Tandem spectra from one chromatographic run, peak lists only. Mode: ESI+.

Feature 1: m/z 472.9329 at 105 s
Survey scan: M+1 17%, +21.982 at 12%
strong (>30%): 268.1634 392.9792
medium (5-30%): 72.0841 139.0768 141.0959 197.1260 367.2376 371.2285 453.3398 470.2866

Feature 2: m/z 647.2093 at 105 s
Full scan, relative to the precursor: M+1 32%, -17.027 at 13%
strong (>30%): 647.2020
medium (5-30%): 515.2446 529.1846 587.1896 590.2105 591.2010 605.1962
weak (<5%): 107.0851 157.1012 168.9503

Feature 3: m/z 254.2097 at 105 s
strong (>30%): 41.0444 56.0513 59.0563 73.0489 74.0613 87.0518 105.0719 128.0423 141.0692 147.0617

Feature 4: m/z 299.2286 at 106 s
strong (>30%): 136.0622 137.0672
medium (5-30%): 61.0118 114.0949 144.0507 170.1544 198.1474 213.1624 267.0164 283.0437

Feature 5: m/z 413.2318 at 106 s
strong (>30%): 59.0509 70.0666 86.0974 87.0492 98.9916 169.1020 173.0204 227.1473 394.9234 395.2111

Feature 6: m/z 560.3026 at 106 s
strong (>30%): 70.0677 136.0721 155.0805 162.0646 211.1382 221.0886 233.1269 249.0730 261.1294 371.2124

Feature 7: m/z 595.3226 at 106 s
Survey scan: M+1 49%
strong (>30%): 217.1323 314.2039 355.0684 359.1686 385.2373 478.2311 510.1855 552.2269 553.2313 567.1972

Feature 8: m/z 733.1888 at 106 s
strong (>30%): 587.2102 589.1903 595.3256
medium (5-30%): 331.1761 387.0819 448.2171 535.4291 553.2180 588.3038 590.1936

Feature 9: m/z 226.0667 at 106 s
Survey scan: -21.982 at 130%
strong (>30%): 43.0222 59.0509 79.0614 81.0707 85.0315 87.0453 97.0328 107.0488 111.0460 120.0564

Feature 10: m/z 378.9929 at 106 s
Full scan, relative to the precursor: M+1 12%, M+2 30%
strong (>30%): 97.0301
medium (5-30%): 69.0434 84.0843 115.0441 120.0841 127.0377 129.0651 133.1050 138.9293 361.2329

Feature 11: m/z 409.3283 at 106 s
strong (>30%): 57.0722 72.0865 116.0576 120.0856 133.0904 136.0770 186.1228 204.0840 205.1273 319.1879

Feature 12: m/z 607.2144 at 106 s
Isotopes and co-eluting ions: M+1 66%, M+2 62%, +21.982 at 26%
strong (>30%): 607.2134
medium (5-30%): 71.0913 391.1985 503.1980 548.1923 565.2611
weak (<5%): 89.0668 109.0999 172.1159 185.1195

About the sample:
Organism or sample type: Haliotis discus hannai
Mass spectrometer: ABI Sciex 5600 TripleTOF
Acclimation: 30 °C for 62 days
Treatment: 31 °C acute heat for 3 hours
Method: positive ion mode, HILIC
Material: hepatopancreas
Run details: heat exposure: group H exposure to 31°C for 3hours; chromatography: HILIC; Acquity UPLC BEH Amide (100 x 2.1mm, 1.7µm)
Study: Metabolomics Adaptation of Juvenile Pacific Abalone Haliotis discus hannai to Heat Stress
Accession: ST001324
